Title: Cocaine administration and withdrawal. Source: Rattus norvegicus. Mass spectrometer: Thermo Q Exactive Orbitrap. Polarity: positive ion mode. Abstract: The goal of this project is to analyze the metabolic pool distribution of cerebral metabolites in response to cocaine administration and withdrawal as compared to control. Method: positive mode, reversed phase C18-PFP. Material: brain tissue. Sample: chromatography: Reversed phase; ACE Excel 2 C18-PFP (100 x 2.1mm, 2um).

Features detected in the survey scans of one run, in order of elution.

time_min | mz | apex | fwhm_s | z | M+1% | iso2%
0.83 | 171.1 | 5.0e4 | 3 | - | - | -
0.83 | 348.9 | 4.3e4 | 3 | - | - | -
0.83 | 365.4 | 3.6e4 | 3 | 1 | 19 | -
0.84 | 203.2 | 1.1e5 | 2 | - | - | -
0.84 | 504.0 | 1.1e5 | 2 | - | - | -
0.84 | 991.0 | 5.2e4 | 3 | 1 | 59 | -
0.84 | 577.4 | 4.7e4 | 2 | 1 | 30 | -
0.84 | 325.1 | 4.7e4 | 2 | - | - | -
0.84 | 115.2 | 3.6e4 | 9 | - | - | -
0.84 | 306.1 | 8.0e4 | 2 | 1 | 17 | -
0.84 | 602.9 | 6.5e4 | 3 | - | - | -
0.84 | 810.0 | 4.7e4 | 2 | 1 | 29 | -
0.84 | 672.1 | 3.4e4 | 2 | 1 | 31 | -
0.86 | 189.1 | 3.6e4 | 2 | - | - | -
0.86 | 123.1 | 1.3e5 | 2 | - | - | -
0.86 | 295.2 | 9.4e4 | 3 | 1 | 17 | -
0.86 | 212.2 | 6.3e4 | 2 | - | - | -
0.88 | 135.1 | 5.6e4 | 4 | - | - | -
0.88 | 196.1 | 3.8e4 | 3 | - | - | -
0.89 | 130.2 | 7.6e4 | 2 | - | - | -
0.89 | 351.2 | 6.2e4 | 2 | 1 | 30 | 20
0.90 | 666.1 | 1.4e5 | 3 | - | - | -
0.90 | 648.8 | 1.1e5 | 2 | 1 | 28 | 11
0.90 | 129.2 | 8.7e4 | 2 | - | - | -
0.90 | 764.7 | 6.7e4 | 3 | 1 | 42 | 15
0.91 | 693.8 | 3.5e4 | 3 | - | - | -
0.91 | 267.2 | 7.6e4 | 2 | 1 | 21 | -
0.91 | 180.1 | 6.6e4 | 11 | - | - | -
0.91 | 720.0 | 4.4e4 | 3 | - | - | -
0.92 | 249.2 | 8.2e4 | 3 | 1 | 17 | -
0.92 | 143.2 | 4.2e4 | 3 | - | - | -
0.93 | 139.2 | 4.2e4 | 13 | - | - | -
0.94 | 212.2 | 4.7e4 | 2 | - | - | -
0.94 | 416.8 | 1.3e5 | 3 | 1 | 17 | 5
0.95 | 257.1 | 1.0e5 | 2 | - | - | -
0.95 | 256.2 | 5.3e4 | 2 | - | - | -
0.95 | 141.2 | 5.1e4 | 2 | - | - | -
0.95 | 348.2 | 3.9e4 | 2 | 1 | 22 | -
0.96 | 666.1 | 1.3e5 | 2 | - | - | -
0.96 | 683.3 | 9.6e4 | 1 | - | - | -
0.96 | 648.8 | 7.5e4 | 3 | - | - | -
0.96 | 154.1 | 6.6e4 | 2 | - | - | -
0.96 | 720.0 | 5.0e4 | 2 | 1 | 31 | -
0.96 | 261.9 | 8.6e4 | 5 | - | - | -
0.96 | 207.1 | 7.8e4 | 2 | 1 | 17 | -
0.96 | 247.2 | 3.7e4 | 3 | - | - | -
0.97 | 534.0 | 9.3e4 | 2 | 1 | 29 | 5
0.97 | 209.3 | 5.8e4 | 2 | - | - | -
0.97 | 456.1 | 3.3e4 | 2 | 1 | 18 | -
0.98 | 724.8 | 3.1e4 | 3 | - | - | -
0.99 | 234.2 | 1.4e5 | 2 | - | - | -
0.99 | 319.0 | 3.3e4 | 2 | - | - | -
0.99 | 158.3 | 3.1e4 | 4 | - | - | -
0.99 | 360.6 | 8.2e4 | 2 | - | - | -
1.00 | 487.0 | 1.4e5 | 2 | 1 | 31 | 5
1.00 | 311.8 | 9.7e4 | 2 | 1 | 15 | -
1.00 | 177.3 | 4.5e4 | 4 | - | - | -
1.00 | 112.2 | 3.1e4 | 3 | - | - | -
1.00 | 388.8 | 3.1e4 | 3 | - | - | -
1.01 | 425.0 | 8.6e4 | 2 | 1 | 20 | -
1.01 | 212.1 | 7.9e4 | 2 | - | - | -
1.01 | 265.1 | 4.3e4 | 3 | - | - | -
1.01 | 233.1 | 3.2e4 | 4 | - | - | -
1.01 | 157.2 | 4.9e4 | 3 | - | - | -
1.02 | 946.0 | 9.8e4 | 3 | 1 | 38 | 16
1.02 | 219.2 | 6.8e4 | 3 | 1 | 23 | -
1.02 | 91.2 | 5.1e4 | 21 | - | - | -
1.03 | 845.3 | 1.4e5 | 6 | - | - | -
1.03 | 838.3 | 3.3e4 | 4 | - | - | -
1.04 | 164.1 | 1.0e5 | 4 | - | - | -
1.04 | 926.8 | 4.7e4 | 3 | - | - | -
1.04 | 113.1 | 1.2e5 | 2 | - | - | -
1.04 | 148.1 | 8.9e4 | 4 | - | - | -
1.04 | 182.0 | 8.6e4 | 5 | - | - | -
1.04 | 104.2 | 7.1e4 | 3 | - | - | -
1.04 | 131.2 | 4.4e4 | 7 | - | - | -
1.05 | 217.2 | 1.2e5 | 2 | 1 | 17 | -
1.06 | 245.1 | 6.8e4 | 2 | - | - | -
1.07 | 810.9 | 1.4e5 | 4 | 1 | 29 | 13
1.07 | 641.7 | 6.2e4 | 2 | 1 | 38 | -
1.07 | 855.6 | 4.2e4 | 2 | - | - | -
1.07 | 856.4 | 3.8e4 | 3 | - | - | -
1.07 | 851.3 | 3.2e4 | 4 | - | - | -
1.07 | 227.5 | 4.9e4 | 2 | - | - | -
1.07 | 882.0 | 4.1e4 | 5 | 1 | 40 | 14
1.07 | 454.2 | 3.5e4 | 3 | - | - | -
1.07 | 300.4 | 3.1e4 | 3 | - | - | -
1.09 | 542.1 | 3.5e4 | 2 | 1 | 19 | -
1.10 | 252.2 | 1.1e5 | 2 | 1 | 19 | -
1.10 | 168.1 | 1.1e5 | 2 | - | - | -
1.10 | 324.2 | 5.2e4 | 2 | 1 | 24 | -
1.10 | 314.1 | 4.8e4 | 3 | 1 | 24 | 14
1.10 | 229.9 | 4.7e4 | 2 | - | - | -
1.10 | 332.3 | 3.6e4 | 4 | - | - | -
1.10 | 144.3 | 3.1e4 | 7 | - | - | -
1.10 | 203.2 | 9.4e4 | 2 | - | - | -
1.10 | 167.1 | 6.4e4 | 5 | - | - | -
1.10 | 192.3 | 4.7e4 | 1 | - | - | -
1.10 | 246.3 | 3.9e4 | 2 | - | - | -
1.11 | 186.1 | 8.1e4 | 8 | - | - | -
1.11 | 927.9 | 4.4e4 | 2 | - | - | -
1.11 | 935.7 | 3.8e4 | 3 | 1 | 58 | -
1.11 | 831.9 | 3.3e4 | 2 | 1 | 28 | -
1.12 | 185.1 | 1.2e5 | 3 | - | - | -
1.12 | 352.8 | 7.7e4 | 2 | - | - | -
1.12 | 849.2 | 4.2e4 | 3 | 1 | 24 | -
1.12 | 187.0 | 3.8e4 | 4 | - | - | -
1.12 | 981.1 | 3.8e4 | 2 | 1 | 74 | -
1.12 | 369.6 | 3.6e4 | 2 | - | - | -
1.12 | 852.2 | 3.5e4 | 2 | - | - | -
1.12 | 671.9 | 1.3e5 | 2 | - | - | -
1.12 | 839.7 | 7.6e4 | 3 | 1 | 57 | -
1.12 | 925.0 | 6.9e4 | 2 | 1 | 41 | -
1.12 | 838.7 | 3.3e4 | 2 | - | - | -
1.13 | 869.8 | 3.6e4 | 2 | 1 | 45 | 27
1.13 | 917.1 | 3.2e4 | 2 | - | - | -
1.14 | 488.6 | 1.3e5 | 2 | - | - | -
1.14 | 107.2 | 1.1e5 | 2 | - | - | -
1.14 | 656.3 | 1.0e5 | 2 | 1 | 36 | -
1.14 | 136.2 | 9.9e4 | 2 | - | - | -
1.14 | 992.8 | 9.1e4 | 3 | 1 | 61 | -
1.14 | 212.8 | 7.6e4 | 1 | - | - | -
1.14 | 533.0 | 6.7e4 | 2 | - | - | -
1.14 | 701.6 | 5.9e4 | 3 | - | - | -
1.14 | 297.0 | 5.7e4 | 2 | 1 | 28 | -
1.14 | 487.9 | 5.6e4 | 1 | - | - | -
1.14 | 301.6 | 5.4e4 | 3 | - | - | -
1.14 | 700.8 | 5.0e4 | 1 | - | - | -
1.14 | 394.8 | 9.5e4 | 1 | 1 | 20 | 12
1.14 | 296.6 | 8.8e4 | 2 | - | - | -
1.14 | 365.7 | 7.0e4 | 1 | 1 | 20 | -
1.14 | 304.2 | 6.5e4 | 3 | - | - | -
1.14 | 702.5 | 5.8e4 | 2 | 1 | 9 | -
1.14 | 945.6 | 5.2e4 | 2 | - | - | -
1.14 | 301.8 | 4.6e4 | 4 | - | - | -
1.14 | 868.3 | 4.4e4 | 3 | - | - | -
1.14 | 347.0 | 3.8e4 | 3 | - | - | -
1.14 | 962.3 | 3.4e4 | 2 | - | - | -
1.15 | 196.1 | 7.2e4 | 2 | - | - | -
1.15 | 944.7 | 5.2e4 | 1 | - | - | -
1.15 | 860.6 | 4.7e4 | 4 | - | - | -
1.15 | 922.3 | 4.6e4 | 2 | - | - | -
1.15 | 294.1 | 3.2e4 | 2 | - | - | -
1.15 | 261.2 | 9.9e4 | 2 | - | - | -
1.15 | 345.6 | 8.2e4 | 1 | - | - | -
1.15 | 262.2 | 5.9e4 | 2 | 1 | 20 | -
1.15 | 289.0 | 3.8e4 | 2 | - | - | -
1.16 | 454.1 | 6.1e4 | 2 | 1 | 35 | -
1.16 | 227.5 | 5.5e4 | 6 | - | - | -
1.16 | 215.3 | 4.6e4 | 2 | - | - | -
1.16 | 168.2 | 3.6e4 | 22 | - | - | -
1.17 | 258.1 | 1.0e5 | 2 | - | - | -
1.17 | 250.2 | 7.8e4 | 2 | - | - | -
1.17 | 224.2 | 6.5e4 | 5 | - | - | -
1.17 | 360.1 | 4.9e4 | 2 | - | - | -
1.17 | 247.3 | 4.3e4 | 2 | - | - | -
1.17 | 189.1 | 3.3e4 | 2 | - | - | -
1.17 | 113.3 | 4.6e4 | 3 | - | - | -
1.18 | 110.2 | 4.1e4 | 5 | - | - | -
1.19 | 88.2 | 6.0e4 | 4 | - | - | -
1.19 | 80.3 | 5.4e4 | 4 | - | - | -
1.20 | 585.5 | 3.7e4 | 3 | 1 | 19 | -
1.20 | 111.0 | 4.4e4 | 5 | - | - | -
1.20 | 607.9 | 3.1e4 | 4 | 1 | 42 | 26
1.21 | 596.4 | 4.0e4 | 3 | 1 | 31 | -
1.22 | 286.4 | 8.5e4 | 2 | - | - | -
1.22 | 324.0 | 6.8e4 | 3 | - | - | -
1.22 | 594.2 | 5.5e4 | 3 | - | - | -
1.23 | 372.1 | 3.4e4 | 3 | - | - | -
1.24 | 667.1 | 1.3e5 | 3 | 1 | 26 | 12
1.24 | 648.9 | 8.7e4 | 3 | - | - | -
1.24 | 972.9 | 6.3e4 | 6 | - | - | -
1.24 | 810.6 | 4.6e4 | 4 | - | - | -
1.24 | 684.5 | 4.4e4 | 3 | 1 | 58 | -
1.24 | 211.1 | 3.1e4 | 4 | - | - | -
1.25 | 756.7 | 1.3e5 | 3 | - | - | -
1.25 | 765.5 | 3.8e4 | 2 | - | - | -
1.25 | 730.0 | 9.7e4 | 3 | 1 | 50 | 7
1.25 | 811.1 | 9.4e4 | 3 | - | - | -
1.25 | 460.0 | 6.7e4 | 2 | 1 | 24 | -
1.25 | 258.1 | 6.3e4 | 2 | - | - | -
1.25 | 758.4 | 5.3e4 | 3 | - | - | -
1.25 | 986.8 | 4.6e4 | 3 | - | - | -
1.25 | 318.2 | 4.4e4 | 2 | - | - | -
1.25 | 839.3 | 4.2e4 | 3 | - | - | -
1.25 | 896.6 | 3.3e4 | 3 | 1 | 43 | -
1.25 | 831.6 | 3.2e4 | 2 | - | - | -
1.25 | 978.8 | 3.2e4 | 4 | 1 | 27 | -
1.25 | 175.2 | 3.1e4 | 5 | - | - | -
1.25 | 738.2 | 3.1e4 | 5 | - | - | -
1.26 | 342.0 | 3.6e4 | 3 | - | - | -
1.26 | 406.2 | 3.3e4 | 2 | - | - | -
1.27 | 892.3 | 6.5e4 | 2 | 1 | 46 | -
1.27 | 830.0 | 3.9e4 | 3 | 1 | 41 | -
1.28 | 999.2 | 1.2e5 | 3 | - | - | -
1.28 | 991.9 | 8.6e4 | 2 | - | - | -
1.28 | 985.2 | 7.9e4 | 3 | 1 | 95 | 9
1.28 | 999.7 | 7.5e4 | 3 | - | - | -
1.28 | 146.2 | 7.5e4 | 11 | - | - | -
1.28 | 974.0 | 6.8e4 | 3 | - | - | -
